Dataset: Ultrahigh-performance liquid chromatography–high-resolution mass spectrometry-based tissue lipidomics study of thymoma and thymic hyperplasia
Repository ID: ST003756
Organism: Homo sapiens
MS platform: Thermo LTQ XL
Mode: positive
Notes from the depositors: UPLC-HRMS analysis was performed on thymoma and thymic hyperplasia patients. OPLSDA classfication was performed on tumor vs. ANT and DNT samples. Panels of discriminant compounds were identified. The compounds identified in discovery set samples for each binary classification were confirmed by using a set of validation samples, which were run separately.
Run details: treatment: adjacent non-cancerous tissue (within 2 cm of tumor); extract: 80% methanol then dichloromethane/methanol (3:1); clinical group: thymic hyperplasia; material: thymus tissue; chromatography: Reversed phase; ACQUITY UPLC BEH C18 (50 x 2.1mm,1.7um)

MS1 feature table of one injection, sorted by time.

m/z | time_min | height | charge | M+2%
791.612 | 8.76 | 9.7e3 | - | -
810.698 | 8.76 | 9.1e3 | - | -
787.137 | 8.76 | 8.8e3 | 3 | -
786.993 | 8.76 | 7.2e3 | - | -
786.553 | 8.78 | 7.2e4 | 1 | -
786.525 | 8.78 | 5.3e4 | 1 | -
761.562 | 8.78 | 3.7e4 | - | -
760.544 | 8.78 | 3.6e4 | - | -
786.742 | 8.78 | 3.2e4 | - | -
786.758 | 8.78 | 2.2e4 | 1 | -
786.377 | 8.78 | 2.2e4 | 3 | -
786.426 | 8.78 | 2.1e4 | 3 | -
797.590 | 8.78 | 1.6e4 | - | -
805.572 | 8.78 | 1.4e4 | - | -
786.357 | 8.78 | 1.3e4 | - | -
786.295 | 8.78 | 1.2e4 | - | -
754.567 | 8.78 | 1.2e4 | - | -
193.360 | 8.78 | 1.0e4 | - | -
786.264 | 8.78 | 9.2e3 | - | -
294.577 | 8.78 | 8.2e3 | - | -
780.237 | 8.78 | 7.5e3 | - | -
786.388 | 8.79 | 1.5e4 | 3 | -
786.973 | 8.79 | 1.3e4 | 2 | -
786.307 | 8.79 | 1.1e4 | - | -
786.242 | 8.79 | 8.7e3 | - | -
736.595 | 8.81 | 1.6e4 | - | -
735.606 | 8.81 | 1.5e4 | - | -
902.567 | 8.81 | 1.5e4 | 1 | -
693.526 | 8.81 | 1.2e4 | - | -
196.778 | 8.81 | 1.2e4 | - | -
241.558 | 8.81 | 1.1e4 | - | -
760.630 | 8.82 | 3.6e4 | - | -
789.627 | 8.82 | 3.4e4 | - | -
813.636 | 8.82 | 3.0e4 | - | -
824.554 | 8.82 | 2.7e4 | 1 | -
734.617 | 8.82 | 2.0e4 | - | -
787.747 | 8.82 | 1.7e4 | - | -
787.802 | 8.82 | 1.2e4 | - | -
798.090 | 8.82 | 1.0e4 | - | -
789.486 | 8.82 | 8.2e3 | - | -
786.676 | 8.84 | 7.5e4 | 1 | 12
196.653 | 8.84 | 4.0e4 | - | -
786.479 | 8.84 | 2.7e4 | 3 | -
196.904 | 8.84 | 1.9e4 | - | -
810.679 | 8.84 | 1.5e4 | - | -
786.890 | 8.84 | 1.3e4 | - | -
786.344 | 8.84 | 1.3e4 | - | -
786.267 | 8.84 | 1.0e4 | - | -
184.073 | 8.84 | 7.9e3 | - | -
793.048 | 8.84 | 7.7e3 | - | -
808.581 | 8.85 | 8.6e4 | 1 | -
786.415 | 8.85 | 2.5e4 | - | -
786.784 | 8.85 | 2.1e4 | 1 | -
811.576 | 8.85 | 1.5e4 | - | -
761.502 | 8.85 | 1.4e4 | - | -
787.507 | 8.85 | 1.3e4 | - | -
787.736 | 8.85 | 1.3e4 | - | -
786.331 | 8.85 | 1.2e4 | 2 | -
843.582 | 8.85 | 1.0e4 | - | -
238.095 | 8.85 | 7.8e3 | - | -
283.839 | 8.85 | 7.5e3 | - | -
786.801 | 8.87 | 2.0e4 | - | -
874.572 | 8.87 | 8.9e3 | - | -
764.559 | 8.88 | 2.2e4 | 1 | -
787.700 | 8.88 | 1.8e4 | - | -
745.622 | 8.88 | 1.3e4 | - | -
1169.940 | 8.88 | 1.2e4 | - | -
412.777 | 8.88 | 1.1e4 | - | -
786.854 | 8.88 | 1.0e4 | - | -
718.581 | 8.88 | 8.4e3 | - | -
787.246 | 8.88 | 8.4e3 | - | -
200.177 | 8.91 | 2.7e4 | - | -
728.605 | 8.91 | 2.5e4 | 1 | -
811.630 | 8.91 | 1.9e4 | - | -
760.497 | 8.91 | 1.8e4 | - | -
796.584 | 8.91 | 1.0e4 | - | -
786.973 | 8.91 | 8.3e3 | - | -
826.560 | 8.91 | 8.2e3 | - | -
200.173 | 8.93 | 2.9e4 | - | -
810.659 | 8.93 | 2.0e4 | - | -
627.510 | 8.93 | 1.8e4 | - | -
810.545 | 8.93 | 1.5e4 | - | -
603.504 | 8.93 | 7.5e3 | - | -
540.534 | 8.94 | 7.3e4 | 1 | -
198.306 | 8.94 | 3.9e4 | - | -
813.600 | 8.94 | 3.2e4 | - | -
429.435 | 8.94 | 1.7e4 | - | -
811.563 | 8.94 | 1.6e4 | - | -
966.225 | 8.94 | 1.4e4 | - | -
734.506 | 8.94 | 1.3e4 | - | -
740.521 | 8.94 | 1.1e4 | - | -
578.490 | 8.94 | 1.1e4 | - | -
768.590 | 8.96 | 7.4e4 | - | -
768.518 | 8.96 | 5.3e4 | 1 | -
659.544 | 8.96 | 1.7e4 | - | -
788.579 | 8.96 | 1.3e4 | - | -
852.504 | 8.96 | 1.1e4 | 1 | -
768.685 | 8.96 | 1.1e4 | - | -
769.532 | 8.97 | 3.4e4 | - | -
577.495 | 8.97 | 1.4e4 | - | -
786.479 | 8.97 | 1.1e4 | - | -
770.584 | 8.97 | 1.1e4 | - | -
763.533 | 8.97 | 7.9e3 | - | -
768.602 | 8.99 | 3.9e4 | 1 | -
768.501 | 8.99 | 3.6e4 | - | -
768.481 | 8.99 | 2.3e4 | - | -
787.548 | 8.99 | 2.1e4 | - | -
769.605 | 8.99 | 2.0e4 | - | -
787.685 | 8.99 | 1.4e4 | - | -
824.614 | 8.99 | 1.2e4 | 1 | -
768.440 | 8.99 | 1.2e4 | - | -
882.605 | 9.00 | 5.9e4 | 1 | 16
809.651 | 9.00 | 3.5e4 | - | -
658.540 | 9.00 | 3.3e4 | - | -
660.556 | 9.00 | 1.3e4 | - | -
280.264 | 9.00 | 1.1e4 | - | -
752.543 | 9.00 | 8.9e3 | - | -
810.568 | 9.02 | 2.6e4 | - | -
769.525 | 9.02 | 2.6e4 | - | -
795.588 | 9.02 | 2.1e4 | - | -
192.141 | 9.02 | 2.0e4 | - | -
628.519 | 9.02 | 1.5e4 | - | -
200.178 | 9.02 | 1.4e4 | - | -
192.392 | 9.02 | 9.3e3 | - | -
819.607 | 9.02 | 7.2e3 | - | -
790.533 | 9.03 | 3.5e4 | 1 | -
200.174 | 9.03 | 2.5e4 | - | -
772.566 | 9.03 | 1.9e4 | - | -
577.484 | 9.03 | 1.4e4 | - | -
664.456 | 9.03 | 1.4e4 | - | -
627.524 | 9.03 | 1.3e4 | - | -
628.501 | 9.03 | 1.3e4 | - | -
761.657 | 9.03 | 9.5e3 | - | -
846.635 | 9.03 | 9.3e3 | - | -
933.625 | 9.03 | 9.1e3 | - | -
833.585 | 9.03 | 8.5e3 | - | -
820.619 | 9.05 | 5.4e4 | - | -
760.545 | 9.05 | 2.0e4 | - | -
884.521 | 9.05 | 1.4e4 | - | -
778.576 | 9.05 | 1.0e4 | - | -
768.413 | 9.05 | 1.0e4 | - | -
856.526 | 9.05 | 9.7e3 | - | -
627.498 | 9.06 | 1.8e4 | - | -
888.645 | 9.06 | 1.8e4 | 1 | -
768.651 | 9.06 | 1.5e4 | 1 | -
811.645 | 9.06 | 1.3e4 | - | -
760.504 | 9.06 | 1.2e4 | - | -
772.586 | 9.06 | 9.2e3 | - | -
757.555 | 9.06 | 7.4e3 | - | -
768.528 | 9.08 | 6.3e4 | - | -
734.549 | 9.08 | 2.3e4 | - | -
628.511 | 9.08 | 1.4e4 | - | -
769.492 | 9.08 | 1.3e4 | - | -
760.477 | 9.08 | 1.2e4 | - | -
745.576 | 9.08 | 1.1e4 | - | -
244.191 | 9.08 | 9.3e3 | - | -
716.524 | 9.08 | 8.5e3 | - | -
811.573 | 9.09 | 1.3e4 | - | -
762.613 | 9.09 | 9.6e3 | - | -
636.547 | 9.09 | 9.5e3 | - | -
238.095 | 9.09 | 9.5e3 | - | -
684.555 | 9.09 | 8.8e3 | - | -
759.610 | 9.09 | 7.9e3 | - | -
200.176 | 9.11 | 2.3e4 | - | -
768.626 | 9.11 | 1.4e4 | - | -
806.508 | 9.11 | 1.1e4 | - | -
407.332 | 9.12 | 1.4e4 | - | -
603.496 | 9.12 | 7.2e3 | - | -
810.646 | 9.14 | 2.8e4 | 1 | -
734.609 | 9.14 | 1.7e4 | - | -
734.528 | 9.14 | 1.2e4 | - | -
758.608 | 9.14 | 1.2e4 | - | -
330.337 | 9.14 | 1.2e4 | - | -
818.604 | 9.14 | 8.9e3 | - | -
761.548 | 9.14 | 7.7e3 | - | -
788.647 | 9.14 | 7.3e3 | - | -
932.621 | 9.15 | 1.4e4 | - | -
823.639 | 9.17 | 2.7e4 | - | -
787.526 | 9.17 | 1.1e4 | - | -
780.634 | 9.17 | 8.9e3 | - | -
104.107 | 9.17 | 7.4e3 | - | -
144.102 | 9.17 | 7.3e3 | - | -
122.125 | 9.18 | 1.1e4 | - | -
628.515 | 9.18 | 7.5e3 | - | -
384.357 | 9.20 | 1.6e4 | 1 | -
786.774 | 9.20 | 9.2e3 | - | -
786.555 | 9.21 | 3.7e4 | - | -
760.547 | 9.21 | 1.4e4 | - | -
734.527 | 9.21 | 8.0e3 | - | -
412.777 | 9.21 | 7.5e3 | - | -
618.401 | 9.21 | 7.4e3 | - | -
120.044 | 9.21 | 7.2e3 | - | -
822.635 | 9.23 | 4.5e4 | - | -
791.579 | 9.23 | 1.5e4 | - | -
786.729 | 9.23 | 9.4e3 | - | -
242.175 | 9.23 | 8.5e3 | - | -
283.283 | 9.23 | 7.1e3 | - | -
764.545 | 9.24 | 1.1e4 | - | -
431.411 | 9.24 | 8.8e3 | - | -
198.308 | 9.26 | 2.6e4 | - | -
